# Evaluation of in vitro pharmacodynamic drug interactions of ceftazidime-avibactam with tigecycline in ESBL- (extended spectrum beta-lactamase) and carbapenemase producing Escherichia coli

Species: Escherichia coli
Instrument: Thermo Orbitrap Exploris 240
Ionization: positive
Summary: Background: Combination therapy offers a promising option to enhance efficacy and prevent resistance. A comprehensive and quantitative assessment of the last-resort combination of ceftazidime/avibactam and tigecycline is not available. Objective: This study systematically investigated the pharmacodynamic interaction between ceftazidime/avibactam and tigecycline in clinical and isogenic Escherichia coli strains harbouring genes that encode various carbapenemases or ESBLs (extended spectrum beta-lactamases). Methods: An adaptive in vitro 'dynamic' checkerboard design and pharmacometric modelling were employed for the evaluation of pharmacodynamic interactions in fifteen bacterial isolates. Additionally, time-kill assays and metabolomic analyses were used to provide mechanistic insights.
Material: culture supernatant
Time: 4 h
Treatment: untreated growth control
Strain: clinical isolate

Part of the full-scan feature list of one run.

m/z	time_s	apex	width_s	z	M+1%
557.2853	940	6.0e5	13	2	60
618.8068	941	8.1e5	12	2	67
74.0599	941	5.8e5	40	-	-
100.0755	942	6.6e5	64	-	-
704.8490	942	6.4e5	12	2	69
582.2987	943	4.3e6	13	2	60
186.1361	944	5.1e6	7	2	20
410.2735	944	6.3e5	7	1	24
402.2820	946	2.6e6	7	1	18
201.6447	946	1.5e6	7	2	17
150.0581	947	2.4e6	6	-	-
458.7274	948	5.7e5	7	2	40
150.0581	952	2.4e6	13	-	-
70.0650	953	2.6e6	4	-	-
72.0806	955	2.7e6	8	-	-
526.2977	956	4.7e6	8	1	25
263.6526	956	1.1e6	8	2	19
133.0316	956	6.8e5	197	-	-
90.0548	957	2.3e6	62	-	-
130.0861	957	8.9e5	63	-	-
271.6614	957	6.9e5	7	2	31
104.0705	958	1.4e6	27	1	8
84.0806	958	5.4e5	41	-	-
179.1283	959	5.2e6	8	2	18
375.2730	959	1.7e6	7	-	-
246.1809	959	1.7e6	10	1	13
396.2577	959	8.1e5	8	1	16
381.2241	960	2.6e6	7	1	22
191.1156	960	8.3e5	6	-	-
461.3076	961	7.4e5	8	1	22
225.1443	961	5.4e5	8	1	11
72.0806	962	2.6e6	6	-	-
70.0650	963	2.8e6	29	-	-
201.6446	970	3.8e6	7	2	20
72.0806	970	2.7e6	8	-	-
284.1714	971	2.4e6	7	1	14
103.1228	971	1.3e6	21	-	-
86.0962	974	6.1e6	4	-	-
72.0806	974	2.6e6	6	-	-
413.2139	974	6.2e5	8	1	20
461.3078	976	1.4e6	8	1	22
674.8384	976	9.8e5	16	2	70
369.1258	978	6.1e5	6	1	11
86.0963	978	5.9e6	7	-	-
72.0806	978	2.5e6	4	-	-
309.1717	980	9.1e5	7	2	30
320.6922	980	5.4e5	14	2	31
388.2916	981	1.6e6	8	1	18
104.0705	982	1.2e6	4	-	-
438.2707	983	1.2e6	8	-	-
229.1477	983	7.0e5	9	2	22
74.0599	984	5.4e5	38	-	-
312.1775	985	5.0e6	7	1	13
72.0806	985	2.5e6	8	-	-
156.5924	985	1.2e6	7	2	14
150.0581	986	2.4e6	9	-	-
173.1339	987	7.1e5	7	2	13
86.0962	991	6.1e6	3	-	-
447.2346	991	3.7e6	7	1	24
70.0650	992	2.7e6	13	-	-
150.0581	992	2.5e6	6	-	-
374.2759	994	5.8e6	8	1	20
72.0806	994	2.6e6	15	-	-
150.0581	996	2.4e6	8	-	-
266.1609	996	1.2e6	9	1	15
285.1687	997	8.2e5	9	-	-
306.1534	997	5.5e5	8	1	16
86.0963	998	6.4e6	11	-	-
166.0860	998	4.2e6	18	-	-
120.0806	998	1.0e6	94	-	-
413.2141	1001	2.6e6	8	1	19
207.1106	1001	7.9e5	7	2	17
86.0963	1004	6.1e6	7	-	-
365.2035	1004	5.4e5	8	2	30
150.0581	1004	2.2e6	7	-	-
72.0806	1005	2.3e6	5	-	-
74.0599	1005	5.4e5	9	-	-
169.0455	1005	5.2e5	3	1	13
110.0085	1007	3.0e6	5	1	4
128.0191	1007	1.0e6	9	1	13
169.0456	1007	8.4e5	7	1	8
265.0154	1008	9.9e5	7	1	26
241.9994	1008	8.0e5	7	1	21
223.9889	1008	7.7e5	8	1	22
123.0401	1008	7.6e5	9	1	16
86.0963	1009	5.4e6	3	-	-
104.0705	1012	1.3e6	10	-	-
72.0806	1014	2.4e6	9	-	-
413.2253	1017	2.5e6	6	1	19
86.0963	1018	6.4e6	14	-	-
70.0650	1018	2.6e6	6	-	-
207.1163	1018	6.6e5	7	2	15
166.0861	1019	4.2e6	32	-	-
150.0581	1019	2.7e6	13	-	-
104.0705	1019	1.3e6	10	1	7
284.1794	1020	8.3e5	10	-	-
74.0599	1020	5.6e5	29	-	-
266.1609	1021	1.7e6	9	1	13
156.0766	1022	4.1e6	9	1	6
285.1687	1022	2.3e6	8	1	5
567.3352	1022	9.4e5	6	1	27
306.1533	1023	1.3e6	11	1	14
683.8236	1023	9.1e5	19	2	71
100.0755	1023	7.1e5	82	-	-
322.1272	1023	6.8e5	9	-	-
456.2186	1023	5.7e5	16	-	-
284.1816	1024	9.0e5	8	-	-
86.0963	1026	5.6e6	5	-	-
70.0650	1026	2.7e6	18	-	-
369.1989	1028	5.5e5	8	1	19
72.0806	1028	2.4e6	5	-	-
491.7871	1028	1.0e6	17	2	53
150.0581	1032	2.3e6	10	-	-
86.0963	1033	5.6e6	4	-	-
117.0739	1033	9.2e5	10	-	-
130.0860	1033	8.3e5	18	-	-
72.0806	1035	2.5e6	7	-	-
132.1018	1037	6.5e6	6	-	-
118.0861	1040	3.3e6	8	-	-
166.0860	1041	3.9e6	9	-	-
72.0806	1041	2.5e6	6	-	-
150.0581	1041	2.3e6	9	-	-
404.2500	1043	1.6e6	8	1	16
86.0963	1044	5.5e6	9	-	-
130.0860	1044	7.4e5	58	-	-
166.0860	1050	3.9e6	11	-	-
118.0861	1050	3.4e6	11	-	-
438.2706	1051	2.5e6	15	1	22
150.0581	1051	2.3e6	8	-	-
219.6390	1051	9.6e5	18	2	27
100.0755	1051	6.2e5	13	-	-
86.0963	1052	5.5e6	4	-	-
86.0962	1055	5.7e6	6	-	-
118.0860	1058	3.3e6	9	-	-
72.0806	1058	2.4e6	6	-	-
150.0581	1061	2.5e6	15	-	-
74.0599	1061	5.7e5	30	-	-
72.0806	1062	2.5e6	7	-	-
104.0705	1062	1.3e6	95	-	-
100.0755	1063	6.2e5	17	-	-
118.0860	1072	3.3e6	8	-	-
72.0806	1072	2.4e6	11	-	-
90.0548	1075	2.3e6	13	-	-
74.0599	1076	5.4e5	27	-	-
166.0860	1076	4.2e6	9	-	-
120.0653	1077	1.5e6	20	-	-
90.0548	1078	2.3e6	7	-	-
103.1228	1079	8.1e5	5	-	-
118.0861	1082	3.2e6	8	-	-
72.0806	1082	2.3e6	11	-	-
100.0755	1082	6.0e5	12	-	-
150.0581	1083	2.5e6	16	-	-
103.1228	1084	7.4e5	25	-	-
120.0653	1087	1.5e6	27	-	-
117.0738	1087	9.6e5	4	-	-
86.0963	1089	4.8e6	9	-	-
90.0548	1089	2.4e6	12	-	-
166.0860	1090	4.3e6	11	-	-
150.0581	1090	2.6e6	7	-	-
147.1126	1091	9.2e5	6	-	-
76.0391	1091	6.0e5	19	-	-
86.0963	1092	4.6e6	6	-	-
118.0861	1092	3.1e6	14	-	-
90.0548	1092	2.3e6	11	-	-
86.0963	1095	4.6e6	6	-	-
120.0806	1098	1.0e6	56	-	-
130.0861	1098	6.7e5	51	-	-
72.0807	1100	2.1e6	9	-	-
86.0963	1101	4.5e6	4	-	-
76.0392	1101	6.1e5	11	-	-
86.0963	1102	4.4e6	8	-	-
166.0861	1102	4.3e6	4	-	-
147.1126	1102	8.9e5	14	-	-
118.0861	1104	2.9e6	5	-	-
117.0739	1105	8.9e5	7	-	-
132.0653	1107	7.5e5	5	-	-
86.0963	1108	4.5e6	8	-	-
118.0861	1109	3.0e6	7	-	-
90.0548	1109	2.4e6	6	-	-
72.0806	1109	2.0e6	14	-	-
90.0549	1113	2.4e6	7	-	-
150.0581	1113	2.6e6	22	-	-
132.1017	1120	6.4e6	20	-	-
76.0391	1120	6.3e5	4	-	-
132.1018	1122	6.0e6	6	-	-
72.0806	1122	2.0e6	11	-	-
76.0392	1125	6.8e5	10	-	-
86.0963	1126	4.3e6	6	-	-
166.0860	1127	4.4e6	26	-	-
132.0653	1128	9.3e5	36	-	-
132.1017	1129	6.4e6	11	-	-
90.0547	1131	2.1e6	6	-	-
90.0548	1133	2.4e6	14	-	-
72.0806	1133	1.9e6	7	-	-
118.0861	1134	2.8e6	12	-	-
130.0497	1136	5.4e5	65	-	-
104.0705	1137	1.1e6	7	-	-
70.0650	1138	2.5e6	6	-	-
118.0862	1140	2.9e6	3	-	-
72.0807	1140	1.9e6	7	-	-
120.0654	1140	1.7e6	32	-	-
117.0738	1140	1.0e6	4	-	-
120.0806	1140	1.0e6	23	-	-
60.0443	1140	5.7e5	41	-	-
86.0963	1141	3.9e6	14	-	-
104.0705	1141	1.2e6	12	-	-
166.0861	1143	4.3e6	15	-	-
90.0548	1143	2.3e6	5	-	-
132.1017	1144	6.2e6	16	-	-
60.0443	1144	6.3e5	5	-	-
76.0391	1144	5.9e5	4	-	-
76.0392	1146	6.5e5	19	-	-
72.0806	1148	1.9e6	5	-	-
86.0963	1150	3.4e6	7	-	-
132.0653	1150	9.5e5	7	-	-
72.0806	1152	1.8e6	6	-	-
132.1017	1152	5.9e6	7	-	-
100.0756	1152	5.6e5	10	-	-
60.0443	1153	6.8e5	12	-	-
130.0861	1153	5.6e5	36	-	-
120.0653	1157	1.5e6	9	-	-
72.0806	1159	1.7e6	5	-	-
76.0392	1162	6.6e5	15	-	-
90.0549	1163	2.1e6	6	-	-
72.0806	1163	1.8e6	6	-	-
117.0738	1163	9.6e5	17	-	-
60.0443	1163	7.7e5	6	-	-
132.1017	1164	5.9e6	17	-	-
90.0548	1164	2.3e6	7	-	-
166.0860	1165	4.2e6	23	-	-
118.0861	1165	2.7e6	7	-	-
132.0653	1165	9.2e5	4	-	-
72.0806	1167	1.8e6	9	-	-
120.0653	1167	1.5e6	10	-	-
76.0392	1168	6.0e5	4	-	-
90.0548	1172	2.1e6	4	-	-
150.0581	1173	2.4e6	4	-	-
120.0654	1173	1.6e6	28	-	-
86.0963	1174	3.5e6	11	-	-
117.0738	1174	9.7e5	7	-	-
76.0392	1174	6.1e5	5	-	-
76.0391	1176	6.2e5	12	-	-
166.0861	1176	4.0e6	26	-	-
150.0581	1176	2.3e6	10	-	-
132.1018	1177	5.6e6	7	-	-
60.0443	1179	7.4e5	6	-	-
86.0963	1180	3.4e6	7	-	-
117.0738	1180	9.7e5	7	-	-
130.0497	1180	6.6e5	15	-	-
118.0861	1181	2.6e6	10	-	-
90.0548	1181	2.2e6	12	-	-
76.0392	1182	6.2e5	14	1	3
104.0705	1183	1.0e6	9	-	-
118.0861	1187	2.8e6	16	-	-
150.0581	1187	2.3e6	7	-	-
132.0653	1189	1.0e6	11	-	-
76.0392	1189	7.0e5	7	-	-
86.0963	1192	3.4e6	6	-	-
150.0581	1194	2.3e6	5	-	-
132.0653	1194	1.0e6	6	-	-
60.0443	1196	8.4e5	16	-	-
130.0497	1196	6.3e5	14	-	-
